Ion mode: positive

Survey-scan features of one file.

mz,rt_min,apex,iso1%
937.583,16.27,2.8e1,-
625.638,16.27,2.7e1,-
762.771,16.27,1.9e1,-
564.541,16.28,7.2e1,-
550.535,16.28,7.1e1,-
588.542,16.28,5.4e1,-
644.598,16.28,5.2e1,-
537.510,16.28,3.4e1,-
668.618,16.28,3.3e1,-
570.586,16.28,2.9e1,-
598.636,16.28,2.9e1,-
471.328,16.28,2.2e1,-
511.503,16.28,1.9e1,-
650.646,16.29,6.6e1,-
539.533,16.29,3.4e1,-
718.709,16.29,3.1e1,-
671.626,16.29,3.0e1,-
102.089,16.29,1.9e1,-
652.659,16.30,6.1e1,-
319.299,16.30,5.0e1,-
548.512,16.30,4.4e1,-
605.569,16.30,4.4e1,-
675.662,16.30,3.9e1,-
637.639,16.30,3.8e1,-
338.339,16.30,3.6e1,-
811.496,16.30,3.0e1,-
714.672,16.30,2.6e1,-
484.483,16.30,2.2e1,-
567.561,16.30,3.9e1,-
732.727,16.30,2.2e1,-
596.604,16.31,5.4e1,-
609.618,16.31,4.1e1,-
628.573,16.31,4.1e1,-
508.483,16.31,3.6e1,-
687.635,16.31,2.8e1,-
683.622,16.31,2.5e1,-
506.472,16.31,2.5e1,-
572.508,16.31,2.3e1,-
632.605,16.32,7.1e1,58
642.599,16.32,4.4e1,-
692.698,16.32,3.9e1,-
609.291,16.32,2.2e1,-
616.576,16.33,5.7e1,-
690.681,16.33,5.0e1,-
524.520,16.33,4.8e1,-
639.657,16.33,2.9e1,-
492.450,16.33,2.4e1,-
604.578,16.34,7.3e1,-
649.639,16.34,5.4e1,-
684.636,16.34,3.4e1,-
522.501,16.34,3.3e1,-
597.623,16.34,2.9e1,-
937.573,16.34,2.9e1,-
610.618,16.35,6.4e1,-
600.548,16.35,3.7e1,-
629.572,16.35,3.5e1,-
625.640,16.35,2.9e1,-
485.362,16.35,2.0e1,-
644.610,16.35,6.5e1,-
666.678,16.35,4.9e1,-
663.653,16.35,4.3e1,-
672.638,16.35,3.8e1,-
704.688,16.35,3.3e1,-
691.682,16.35,2.9e1,-
693.711,16.35,2.7e1,-
496.480,16.35,2.5e1,-
623.620,16.36,5.0e1,-
524.505,16.36,3.8e1,-
617.580,16.36,3.7e1,-
673.638,16.36,3.5e1,-
643.593,16.36,3.3e1,-
546.496,16.36,2.8e1,-
427.307,16.36,2.4e1,-
619.592,16.37,5.8e1,-
577.546,16.37,3.7e1,-
510.506,16.37,3.2e1,-
706.719,16.37,3.2e1,-
679.698,16.37,2.5e1,-
712.665,16.37,2.4e1,-
606.594,16.38,8.7e1,-
624.634,16.38,6.6e1,-
612.184,16.38,5.2e1,-
639.217,16.38,3.4e1,-
603.564,16.38,3.2e1,-
624.201,16.38,3.0e1,-
726.685,16.38,2.3e1,-
558.493,16.38,2.3e1,-
660.644,16.39,5.5e1,-
536.518,16.39,5.1e1,-
139.991,16.39,3.4e1,-
575.532,16.39,3.0e1,-
838.587,16.39,3.0e1,-
689.679,16.39,2.8e1,-
547.482,16.39,2.4e1,-
140.994,16.39,2.3e1,-
615.143,16.40,2.6e1,-
304.974,16.40,2.2e1,-
611.190,16.41,8.1e1,-
664.670,16.41,6.8e1,-
708.382,16.41,5.5e1,-
